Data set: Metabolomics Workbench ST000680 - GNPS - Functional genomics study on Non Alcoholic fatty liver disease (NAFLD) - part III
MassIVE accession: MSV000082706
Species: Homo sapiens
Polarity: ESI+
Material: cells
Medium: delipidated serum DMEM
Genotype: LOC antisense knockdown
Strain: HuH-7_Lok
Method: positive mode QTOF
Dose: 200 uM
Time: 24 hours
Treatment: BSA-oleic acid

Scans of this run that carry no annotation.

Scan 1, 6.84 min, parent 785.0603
strong (>30%): 184.0726
medium (5-30%): 785.0682
weak (<5%): 124.9987 185.0759 601.5112 629.5494 760.5856 761.5894 782.5509 782.5851

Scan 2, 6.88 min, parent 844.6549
strong (>30%): 786.6016
medium (5-30%): 184.0724 844.6537
weak (<5%): 703.5627

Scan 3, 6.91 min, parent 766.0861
strong (>30%): 603.5375 625.5235 723.5003
medium (5-30%): 604.5169 643.5107
weak (<5%): 164.0080 601.6000 603.5780 625.5636 745.5729

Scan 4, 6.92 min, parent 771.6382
strong (>30%): 630.5452
medium (5-30%): 184.0735 628.5385 629.5407
weak (<5%): 340.2942 341.3019 342.3078 343.3119 344.3091 627.5355

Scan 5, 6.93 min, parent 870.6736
strong (>30%): 812.6191
medium (5-30%): 184.0734 870.6708
weak (<5%): 769.5599 787.6160

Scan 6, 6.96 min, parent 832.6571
strong (>30%): 774.6031 832.6493
medium (5-30%): 184.0728
weak (<5%): 603.5404 604.5438 745.5734

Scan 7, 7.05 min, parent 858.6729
strong (>30%): 800.6175
medium (5-30%): 184.0723 675.5347 799.5265
weak (<5%): 630.5507 653.5490 771.5720

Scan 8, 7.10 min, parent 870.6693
strong (>30%): 812.6161
medium (5-30%): 184.0725 685.6052 729.5768 870.6719
weak (<5%): 443.3357 642.5302 787.6137 811.5156 838.6385

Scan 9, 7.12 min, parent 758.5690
strong (>30%): 617.5511 758.5756
medium (5-30%): 184.0723
weak (<5%): 616.5414

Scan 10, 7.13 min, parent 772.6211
strong (>30%): 631.5583
medium (5-30%): 184.0728 629.5495 630.5546

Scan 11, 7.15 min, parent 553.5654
strong (>30%): 264.2688 265.2720 535.5288
medium (5-30%): 282.2780 283.2830 517.5188
weak (<5%): 252.2678 253.2728 270.2780 271.2809 505.5182

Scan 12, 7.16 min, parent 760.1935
strong (>30%): 184.0735
medium (5-30%): 618.5541 619.5628
weak (<5%): 124.9991 185.0760 617.5610 741.6257

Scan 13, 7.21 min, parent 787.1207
strong (>30%): 184.0732
medium (5-30%): 185.0755
weak (<5%): 86.0981 125.0000 585.5645 768.6485 784.5775

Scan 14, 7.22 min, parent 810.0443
strong (>30%): 184.0734 627.5326 751.5278 788.6159 789.6165
medium (5-30%): 146.9819 605.5468 668.5685 790.6253
weak (<5%): 185.0745 504.3555 654.5456 668.5840 669.5695 807.9941 808.0164

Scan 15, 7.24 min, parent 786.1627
strong (>30%): 184.0730
weak (<5%): 86.0975 124.9996 185.0755 603.5352 644.5745 767.6515 783.1373 784.0837

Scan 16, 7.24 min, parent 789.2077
strong (>30%): 184.0726
medium (5-30%): 124.9997 185.0751
weak (<5%): 86.0974 166.0623 504.3421 524.3725 525.3748 786.0969 787.0994

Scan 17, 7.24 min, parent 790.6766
strong (>30%): 184.0722 185.0749 186.0769
medium (5-30%): 124.9994 788.1031
weak (<5%): 86.0971 525.3734 526.3751

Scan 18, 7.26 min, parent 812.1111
strong (>30%): 184.0728
weak (<5%): 86.0974 124.9992 185.0764 628.5339 752.5344 793.6577 810.0232

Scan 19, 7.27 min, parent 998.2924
strong (>30%): 998.2919
medium (5-30%): 281.0484 355.0717 371.1009 429.0855 445.1220 503.1087 814.6290 963.2574
weak (<5%): 223.0626 250.9661 267.0005 297.0800 341.0196 415.0229 503.1348 519.1516 720.5468 720.6008 725.1735 814.6691 963.2264

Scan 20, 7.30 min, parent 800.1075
strong (>30%): 184.0728 788.6188
medium (5-30%): 339.2901 603.5344 657.5683 658.5828 789.6289
weak (<5%): 124.9991 185.0759 313.2712 341.3050 621.5598 627.5412 656.5664 656.5934 658.5566 751.5253 752.5338 781.6339 797.0944 798.0056 798.0754

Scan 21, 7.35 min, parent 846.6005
strong (>30%): 788.6205
medium (5-30%): 184.0736 705.5834

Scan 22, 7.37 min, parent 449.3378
strong (>30%): 59.0634

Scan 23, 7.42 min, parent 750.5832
strong (>30%): 609.5645 750.5931
medium (5-30%): 184.0738 605.5551 606.5511 607.5594 608.5632
weak (<5%): 185.0749 186.0762 269.2719 309.2921 361.2655 390.2781 428.2614 746.5875

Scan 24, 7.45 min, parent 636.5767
strong (>30%): 312.2614 337.2715 339.2896 601.5134 619.5256
medium (5-30%): 311.2555 313.2637 338.2751 340.2939 341.2962 364.2938 365.2939
weak (<5%): 245.2239 262.2255 263.2392 271.2401 272.2423 289.2520 290.2555 291.2562 336.2597 363.2915

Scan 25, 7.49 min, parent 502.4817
strong (>30%): 283.2642
medium (5-30%): 345.3029 485.4611 502.4852
weak (<5%): 485.3562

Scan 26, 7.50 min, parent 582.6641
strong (>30%): 313.2764 547.4746
medium (5-30%): 309.2435 311.2642 339.2872 519.4753 524.5486 564.5696
weak (<5%): 59.0641 105.0682 109.1007 121.1069 165.0866 217.2026 235.2080 283.2256 285.2520 463.3900 549.4838 550.6433 565.4435 565.4756

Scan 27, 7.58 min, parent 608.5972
strong (>30%): 339.2909 496.2702 552.3363 573.4905
medium (5-30%): 309.2432 313.2772 341.3064 383.1436 384.1495 439.2051 440.2076 495.2651 551.3245 591.4942
weak (<5%): 261.2202 265.2585 285.2469 311.2561 327.0753 328.0858 337.2737 338.2328

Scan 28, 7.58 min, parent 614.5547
strong (>30%): 579.5148 614.5511
medium (5-30%): 312.2621 313.2657 314.2648 315.2790 340.2942 341.2998 342.3026 343.3008 577.5143 578.5179 597.5244
weak (<5%): 149.1372 286.2477 311.2611 316.2827 338.2771 339.2871 577.4890 577.6703 596.5035

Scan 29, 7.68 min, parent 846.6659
strong (>30%): 788.6417 846.6588
medium (5-30%): 184.0739 661.6152
weak (<5%): 787.5697 787.6628

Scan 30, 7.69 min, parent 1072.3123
strong (>30%): 1072.3071
medium (5-30%): 355.0690 371.1014 429.0935 445.1209 1037.2737
weak (<5%): 223.0629 266.9954 281.0513 297.0889 341.0159 341.0377 415.0363 503.1098 519.1463 577.1235 664.4579 665.4586 667.1577 741.1743 1037.2183 1037.3107
